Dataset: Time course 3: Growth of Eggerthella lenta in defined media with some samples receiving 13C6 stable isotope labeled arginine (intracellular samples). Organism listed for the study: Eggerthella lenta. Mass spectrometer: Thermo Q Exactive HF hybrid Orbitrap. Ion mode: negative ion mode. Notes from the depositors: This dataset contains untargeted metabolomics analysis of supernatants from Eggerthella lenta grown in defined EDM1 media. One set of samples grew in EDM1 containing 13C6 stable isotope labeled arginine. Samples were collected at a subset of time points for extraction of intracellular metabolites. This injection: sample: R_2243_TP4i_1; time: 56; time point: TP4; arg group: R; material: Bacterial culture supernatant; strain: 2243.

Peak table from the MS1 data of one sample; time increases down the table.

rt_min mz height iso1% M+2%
1.26 159.887 5.1e4 - -
1.26 171.103 4.6e4 - -
1.26 361.133 4.1e4 - -
1.26 271.228 4.0e4 - -
1.26 148.044 3.3e4 - -
1.26 122.033 3.0e4 - -
1.26 155.072 3.0e4 - -
1.26 200.129 2.3e4 - -
1.26 299.259 2.1e4 - -
1.26 239.129 2.0e4 - -
1.26 165.075 1.7e4 - -
1.27 116.072 2.0e5 - -
1.27 114.056 3.4e4 - -
1.28 275.906 1.0e5 - -
1.28 175.981 7.1e4 - -
1.28 101.024 4.2e4 - -
1.28 213.964 3.8e4 - -
1.28 103.977 3.0e4 - -
1.28 148.943 2.9e4 - -
1.28 157.931 2.7e4 - -
1.28 237.903 2.4e4 - -
1.28 137.905 2.1e4 - -
1.28 233.155 1.8e4 - -
1.28 189.940 1.7e4 - -
1.29 101.981 1.6e4 - -
1.30 145.087 1.8e5 - -
1.30 229.145 1.5e5 - -
1.30 297.153 3.2e4 - -
1.30 360.858 1.7e4 - -
1.31 335.836 1.0e5 - -
1.31 296.892 6.5e4 - -
1.31 207.931 4.4e4 - -
1.31 434.845 3.0e4 - -
1.31 231.868 2.8e4 - -
1.31 317.930 2.6e4 - -
1.32 294.896 1.4e5 - -
1.32 212.882 1.3e5 - -
1.32 112.648 1.0e5 - -
1.32 288.900 9.8e4 - -
1.32 411.855 8.6e4 - -
1.32 347.890 5.4e4 - -
1.32 157.051 5.2e4 - -
1.32 297.925 5.0e4 - -
1.32 351.844 4.6e4 - -
1.32 263.882 4.5e4 - -
1.32 479.869 4.4e4 - -
1.32 314.879 4.3e4 - -
1.32 275.824 4.1e4 - -
1.32 212.133 3.8e4 - -
1.32 146.971 3.8e4 - -
1.32 303.914 3.1e4 - -
1.32 283.856 3.0e4 - -
1.32 145.931 2.4e4 - -
1.32 233.882 2.3e4 - -
1.32 236.929 2.3e4 - -
1.32 199.805 1.6e4 - -
1.34 326.903 2.0e5 - -
1.34 212.911 2.0e5 - -
1.34 393.894 2.0e5 - -
1.34 210.884 1.8e5 - -
1.34 392.896 1.6e5 - -
1.34 241.914 1.6e5 - -
1.34 333.839 1.4e5 - -
1.34 318.872 1.3e5 - -
1.34 530.866 1.3e5 - -
1.34 238.858 1.2e5 - -
1.34 401.886 1.1e5 - -
1.34 240.855 8.8e4 - -
1.34 154.974 7.8e4 - -
1.34 180.973 6.9e4 - -
1.34 290.900 6.7e4 - -
1.34 231.885 6.6e4 - -
1.34 260.916 5.8e4 - -
1.34 342.897 5.6e4 - -
1.34 485.842 5.4e4 - -
1.34 145.924 5.4e4 - -
1.34 417.855 4.7e4 - -
1.34 353.840 4.5e4 - -
1.34 413.852 4.5e4 - -
1.34 452.850 4.4e4 - -
1.34 273.827 4.2e4 - -
1.34 68.014 4.2e4 - -
1.34 341.898 4.1e4 - -
1.34 152.978 4.0e4 - -
1.34 255.929 4.0e4 - -
1.34 195.811 3.7e4 - -
1.34 361.872 3.6e4 - -
1.34 134.895 3.4e4 - -
1.34 190.979 3.4e4 - -
1.34 430.863 3.3e4 - -
1.34 377.034 3.3e4 - -
1.34 213.937 3.0e4 - -
1.34 328.904 2.7e4 97 -
1.34 117.919 2.3e4 - -
1.34 391.872 2.3e4 - -
1.34 155.046 2.3e4 - -
1.34 335.941 2.0e4 - -
1.34 242.853 2.0e4 - -
1.34 250.884 1.9e4 - -
1.35 202.998 3.9e4 - -
1.35 404.847 3.1e4 - -
1.35 131.083 2.6e4 - -
1.35 285.853 2.5e4 - -
1.35 407.827 1.9e4 - -
1.36 91.020 3.8e4 - -
1.36 142.929 1.7e4 - -
1.38 328.232 6.6e4 - -
1.38 248.887 3.7e4 - -
1.38 101.981 2.3e4 - -
1.38 293.885 1.8e4 - -
1.38 237.903 1.6e4 - -
1.38 102.933 1.4e4 - -
1.38 198.002 1.3e4 - -
1.38 149.937 1.2e4 - -
1.39 125.024 3.7e4 - -
1.39 163.897 2.2e4 - -
1.39 118.030 1.7e4 - -
1.39 136.040 1.6e4 - -
1.39 118.926 1.6e4 - -
1.39 150.934 1.3e4 - -
1.39 91.030 1.2e4 - -
1.40 113.009 5.5e4 - -
1.40 210.060 3.0e4 - -
1.40 108.936 1.8e4 - -
1.40 215.093 1.6e4 - -
1.40 223.065 1.5e4 - -
1.40 65.015 1.3e4 - -
1.42 189.077 1.5e4 - -
1.42 138.020 1.5e4 - -
1.43 287.022 5.4e4 - -
1.43 190.918 2.4e4 - -
1.43 231.918 2.4e4 - -
1.43 201.077 2.1e4 - -
1.43 231.012 1.8e4 - -
1.43 118.926 1.8e4 - -
1.43 101.952 1.6e4 - -
1.43 194.906 1.5e4 - -
1.43 74.025 1.5e4 - -
1.43 161.914 1.5e4 - -
1.43 145.070 1.5e4 - -
1.43 187.856 1.3e4 - -
1.43 300.201 1.3e4 - -
1.44 136.863 1.2e5 - -
1.44 130.051 1.1e5 - -
1.44 255.087 3.4e4 - -
1.44 159.103 3.0e4 - -
1.44 265.148 1.9e4 - -
1.44 218.974 1.7e4 - -
1.44 257.140 1.6e4 - -
1.44 297.869 1.5e4 - -
1.44 189.940 1.5e4 - -
1.44 185.093 1.5e4 - -
1.44 133.051 1.5e4 - -
1.45 152.986 1.2e5 - -
1.45 163.025 5.0e4 - -
1.45 161.885 2.9e4 - -
1.45 172.041 1.9e4 - -
1.45 364.874 1.4e4 - -
1.45 199.098 1.4e4 - -
1.46 112.999 4.9e4 - -
1.46 127.040 4.5e4 - -
1.46 100.946 2.0e4 - -
1.46 146.945 2.0e4 - -
1.46 212.085 1.7e4 - -
1.46 110.025 1.7e4 - -
1.46 151.040 1.5e4 - -
1.46 138.028 1.3e4 - -
1.48 337.862 1.4e4 - -
1.49 200.129 1.1e5 - -
1.49 190.938 2.3e4 - -
1.49 126.881 2.2e4 - -
1.49 243.124 1.8e4 - -
1.49 324.846 1.5e4 - -
1.50 157.051 8.4e4 - -
1.50 180.900 7.8e4 - -
1.50 265.851 6.5e4 - -
1.50 267.047 6.1e4 - -
1.50 215.869 5.7e4 - -
1.50 318.044 4.7e4 - -
1.50 286.185 4.7e4 - -
1.50 267.848 4.2e4 - -
1.50 348.860 3.8e4 - -
1.50 205.840 3.4e4 - -
1.50 221.843 3.1e4 - -
1.50 207.837 2.7e4 - -
1.50 319.029 2.2e4 - -
1.50 174.926 2.1e4 - -
1.50 154.015 2.1e4 - -
1.50 84.009 2.0e4 - -
1.50 144.030 1.9e4 - -
1.50 125.873 1.8e4 - -
1.50 146.046 1.8e4 - -
1.50 240.028 1.8e4 - -
1.50 482.790 1.7e4 - -
1.50 250.057 1.7e4 - -
1.50 143.035 1.7e4 - -
1.50 156.030 1.4e4 - -
1.50 299.866 1.3e4 - -
1.50 115.015 1.3e4 - -
1.50 277.877 1.3e4 - -
1.51 138.056 1.8e5 - -
1.51 349.867 1.1e5 16 -
1.51 117.056 7.1e4 - -
1.51 182.046 5.4e4 - -
1.51 212.130 5.1e4 - -
1.51 172.025 3.5e4 - -
1.51 212.016 2.9e4 - -
1.51 229.874 2.8e4 - -
1.51 231.864 2.7e4 - -
1.51 204.051 2.1e4 - -
1.51 179.035 1.5e4 - -
1.51 271.922 1.3e4 - -
1.52 130.051 1.2e5 15 -
1.52 205.035 4.9e4 - -
1.52 268.031 3.6e4 - -
1.52 185.082 3.5e4 - -
1.52 261.893 2.8e4 - -
1.52 185.947 2.7e4 - -
1.52 172.868 2.4e4 - -
1.52 146.908 2.2e4 - -
1.52 231.944 2.0e4 - -
1.52 102.934 1.8e4 - -
1.52 227.895 1.8e4 - -
1.52 113.024 1.7e4 - -
1.52 182.989 1.4e4 - -
1.52 215.982 1.3e4 - -
1.54 137.024 1.5e5 - -
1.54 225.897 4.7e4 - -
1.54 61.980 3.2e4 - -
1.54 190.883 3.1e4 - -
1.54 216.981 2.9e4 - -
1.54 182.897 2.7e4 - -
1.54 231.871 2.4e4 - -
1.54 95.025 2.4e4 - -
1.54 190.889 2.3e4 - -
1.54 326.830 1.9e4 - -
1.54 142.944 1.8e4 - -
1.55 339.839 5.9e4 - -
1.55 285.909 3.8e4 - -
1.55 196.922 1.7e4 - -
1.55 122.025 1.7e4 - -
1.55 493.820 1.6e4 - -
1.56 91.020 5.4e4 - -
1.56 145.087 4.7e4 - -
1.56 61.997 4.6e4 - -
1.56 187.025 1.9e4 - -
1.57 97.066 1.1e5 - -
1.57 101.024 5.3e4 - -
1.60 170.871 3.2e4 - -
1.60 148.943 2.2e4 - -
1.60 321.872 2.0e4 - -
1.60 498.785 1.8e4 - -
1.60 351.868 1.7e4 - -
1.60 335.862 1.7e4 - -
1.60 347.872 1.5e4 - -
1.60 523.313 1.4e4 - -
1.60 187.857 1.3e4 - -
1.61 181.992 5.7e4 - -
1.61 388.842 2.4e4 - -
1.61 138.860 2.4e4 - -
1.61 221.082 2.0e4 - -
1.61 138.907 1.5e4 - -
1.61 209.834 1.2e4 - -
1.62 212.018 2.8e4 - -
1.62 231.866 2.8e4 - -
1.62 83.025 1.9e4 - -
1.62 201.077 1.6e4 - -
1.62 200.039 1.4e4 - -
1.63 84.951 3.0e4 - -
1.63 123.902 2.8e4 - -
1.63 139.007 1.8e4 - -
1.64 82.954 7.3e4 - -
1.64 112.040 1.3e4 - -
1.66 115.076 1.5e5 - -
1.66 85.030 1.8e4 - -
1.66 277.002 1.8e4 - -
1.66 187.889 1.7e4 - -
1.66 143.035 1.6e4 - -
1.66 143.952 1.3e4 - -
1.66 247.987 1.3e4 - -
1.67 129.019 1.4e5 - -
1.67 230.996 6.4e4 - -
1.67 164.836 4.9e4 - -
1.67 153.900 4.0e4 - -
1.67 229.108 2.9e4 - -
1.67 98.907 2.5e4 - -
1.67 146.941 2.4e4 - -
1.67 310.982 2.1e4 - -
1.67 190.938 2.1e4 - -
1.67 183.033 2.1e4 - -
1.67 85.066 1.8e4 - -
1.67 94.981 1.4e4 - -
1.67 199.059 1.4e4 - -
1.67 223.900 1.3e4 - -
1.67 189.946 1.2e4 - -
1.68 115.004 1.8e5 - -
1.68 184.062 9.5e4 - -
1.68 189.113 4.3e4 - -
1.68 213.994 3.4e4 - -
1.68 334.864 2.3e4 - -
1.68 198.114 2.3e4 - -
1.68 272.000 1.7e4 - -
1.68 255.937 1.7e4 - -
1.68 283.963 1.6e4 - -
1.68 270.943 1.4e4 - -
1.68 241.894 1.4e4 - -
1.69 71.014 2.8e4 - -
1.71 197.049 4.2e4 - -
1.71 131.044 2.6e4 - -
1.71 212.135 1.8e4 - -
1.71 131.100 1.7e4 - -
1.72 264.944 4.6e4 - -
1.72 305.948 2.9e4 - -
1.72 187.813 1.5e4 - -
1.72 258.991 1.5e4 - -
1.72 300.201 1.5e4 - -
1.72 289.885 1.4e4 - -
1.72 408.824 1.4e4 - -
1.72 175.981 1.3e4 - -
1.72 143.054 1.3e4 - -
1.73 141.868 1.2e5 - -
1.73 281.934 2.4e4 - -
1.73 255.091 2.0e4 - -
1.74 325.862 2.5e4 - -
1.74 192.911 1.7e4 - -
1.74 215.093 1.3e4 - -
1.74 237.931 1.2e4 - -
1.75 197.890 1.5e5 - -
1.75 190.976 4.0e4 - -
1.75 217.866 3.1e4 - -
1.75 231.995 2.9e4 - -
1.75 171.066 2.4e4 - -
1.75 214.936 2.0e4 - -
1.75 216.884 1.8e4 - -
1.75 102.934 1.4e4 - -
1.75 379.866 1.4e4 - -
1.75 271.922 1.3e4 - -
1.75 321.904 1.2e4 - -
1.77 124.991 1.8e5 - -
1.77 118.051 1.4e5 - -
1.77 93.046 9.8e4 - -
1.77 185.866 8.2e4 - -
1.77 143.865 6.8e4 - -
1.77 98.949 6.2e4 - -
1.77 144.046 5.5e4 - -
1.77 346.297 5.4e4 - -
1.77 275.880 3.6e4 - -
1.77 234.935 1.5e4 - -
1.79 173.082 1.1e5 - -
1.79 61.987 3.5e4 - -
1.80 185.028 7.8e4 - -
1.80 103.040 7.3e4 - -
1.80 340.836 3.2e4 - -
1.80 221.903 2.9e4 - -
1.80 317.831 2.8e4 - -
1.80 246.114 1.6e4 - -
1.80 484.791 1.3e4 - -
1.81 160.842 1.5e5 - -
1.81 136.910 4.2e4 - -
1.81 190.883 3.1e4 - -
1.81 232.000 2.7e4 - -
1.81 212.135 2.2e4 - -
1.81 190.859 2.2e4 - -
1.81 146.908 2.2e4 - -
1.81 231.871 2.1e4 - -
1.81 190.920 1.9e4 - -
1.81 356.829 1.7e4 - -
1.81 155.897 1.6e4 - -
1.81 376.813 1.6e4 - -
1.81 145.862 1.5e4 - -
1.81 184.890 1.4e4 - -
1.83 162.839 1.5e5 - -
1.83 135.011 3.1e4 - -
1.83 146.970 2.9e4 - -
1.84 199.007 3.9e4 - -
1.85 91.019 5.6e4 - -
1.85 199.887 5.6e4 - -
1.85 326.037 2.4e4 - -
1.85 100.961 1.8e4 - -
1.85 188.888 1.6e4 - -
1.85 187.907 1.6e4 - -
1.85 175.098 1.5e4 - -
1.85 92.920 1.2e4 - -
1.86 166.059 6.1e4 - -
1.86 89.005 2.7e4 - -
1.86 112.965 2.2e4 - -
1.86 335.891 2.1e4 - -
1.86 258.153 1.5e4 - -
1.89 185.082 2.7e4 - -
1.89 147.045 2.3e4 - -
1.89 403.832 1.7e4 - -
1.90 386.842 5.7e4 20 -
1.90 315.833 4.4e4 - -
1.90 188.862 3.9e4 - -
1.90 264.981 3.3e4 - -
1.90 124.955 2.5e4 - -
1.90 190.939 2.3e4 - -
1.90 354.032 1.7e4 - -
1.90 344.967 1.6e4 - -
1.90 247.979 1.6e4 - -
